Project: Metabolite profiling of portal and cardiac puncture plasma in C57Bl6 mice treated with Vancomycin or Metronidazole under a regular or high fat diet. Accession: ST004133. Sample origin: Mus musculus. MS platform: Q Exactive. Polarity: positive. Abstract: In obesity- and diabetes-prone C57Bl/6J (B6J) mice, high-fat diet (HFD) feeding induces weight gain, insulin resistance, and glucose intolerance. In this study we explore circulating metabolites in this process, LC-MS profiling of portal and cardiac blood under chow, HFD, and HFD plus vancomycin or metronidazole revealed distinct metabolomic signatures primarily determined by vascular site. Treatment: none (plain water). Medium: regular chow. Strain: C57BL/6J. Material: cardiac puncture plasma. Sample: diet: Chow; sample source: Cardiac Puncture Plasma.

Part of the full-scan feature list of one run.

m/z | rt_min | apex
203.051 | 0.34 | 3.6e5
160.022 | 0.34 | 1.9e5
100.111 | 0.35 | 2.9e6
186.195 | 0.35 | 5.2e5
212.211 | 0.35 | 4.7e5
188.211 | 0.35 | 3.2e5
104.106 | 0.35 | 2.8e5
126.021 | 0.35 | 2.6e5
118.086 | 0.35 | 2.5e5
786.593 | 0.35 | 2.3e5
80.947 | 0.35 | 2.0e5
171.185 | 0.35 | 1.4e6
144.138 | 0.35 | 1.4e6
242.257 | 0.35 | 1.3e6
141.138 | 0.35 | 1.3e6
199.216 | 0.35 | 1.2e6
240.242 | 0.35 | 1.2e6
117.138 | 0.35 | 8.6e5
118.122 | 0.35 | 7.1e5
111.091 | 0.35 | 6.6e5
184.180 | 0.35 | 4.3e5
130.158 | 0.35 | 4.3e5
157.169 | 0.35 | 4.2e5
87.091 | 0.35 | 4.0e5
102.130 | 0.35 | 3.9e5
118.064 | 0.35 | 3.6e5
102.124 | 0.35 | 3.6e5
216.242 | 0.35 | 3.5e5
88.075 | 0.35 | 3.4e5
116.106 | 0.35 | 3.0e5
187.216 | 0.35 | 3.0e5
156.149 | 0.35 | 3.0e5
212.073 | 0.35 | 3.0e5
146.153 | 0.35 | 2.6e5
187.179 | 0.35 | 2.5e5
90.091 | 0.35 | 2.2e5
244.273 | 0.35 | 2.1e5
758.561 | 0.35 | 2.1e5
101.119 | 0.36 | 4.0e5
328.231 | 0.36 | 2.4e5
102.131 | 0.36 | 2.4e5
284.205 | 0.37 | 6.3e5
135.101 | 0.37 | 3.7e5
240.179 | 0.38 | 1.1e6
79.021 | 0.41 | 7.2e5
75.099 | 0.42 | 9.1e5
296.043 | 0.44 | 5.4e5
163.132 | 0.44 | 9.3e5
196.153 | 0.44 | 6.0e5
144.981 | 0.44 | 4.8e5
100.112 | 0.47 | 4.4e5
103.131 | 0.48 | 3.4e5
103.130 | 0.49 | 3.5e5
130.060 | 0.51 | 2.4e5
130.060 | 0.53 | 2.7e5
86.096 | 0.56 | 4.9e5
131.533 | 0.56 | 2.2e5
130.060 | 0.57 | 2.8e5
114.091 | 0.57 | 2.6e5
111.020 | 0.57 | 2.5e5
171.148 | 0.59 | 5.6e5
135.101 | 0.59 | 2.9e5
130.060 | 0.62 | 3.2e5
130.060 | 0.65 | 3.3e5
111.020 | 0.67 | 2.5e5
130.060 | 0.69 | 3.7e5
135.101 | 0.70 | 2.8e5
79.021 | 0.70 | 9.0e5
102.127 | 0.75 | 6.2e5
74.096 | 0.76 | 1.9e6
130.060 | 0.77 | 4.2e5
135.101 | 0.78 | 2.8e5
186.980 | 0.79 | 3.7e5
79.021 | 0.79 | 9.2e5
74.096 | 0.84 | 1.2e6
74.096 | 0.86 | 1.1e6
146.980 | 0.89 | 2.6e5
85.039 | 0.89 | 2.4e5
130.060 | 0.90 | 5.2e5
226.011 | 0.90 | 2.9e5
173.078 | 0.92 | 3.7e5
184.985 | 0.94 | 9.5e5
223.987 | 0.94 | 4.2e5
130.061 | 0.97 | 4.5e5
194.065 | 0.98 | 3.0e5
177.038 | 0.98 | 4.1e5
255.063 | 0.99 | 4.9e5
340.082 | 1.02 | 7.6e5
323.056 | 1.02 | 1.9e5
243.100 | 1.02 | 9.7e5
154.049 | 1.03 | 2.0e5
264.052 | 1.04 | 1.4e6
134.059 | 1.04 | 2.4e6
164.070 | 1.05 | 3.3e5
244.026 | 1.05 | 3.3e5
133.052 | 1.05 | 2.0e5
110.059 | 1.06 | 2.7e5
135.063 | 1.06 | 2.3e5
250.036 | 1.07 | 8.3e5
190.016 | 1.07 | 2.4e5
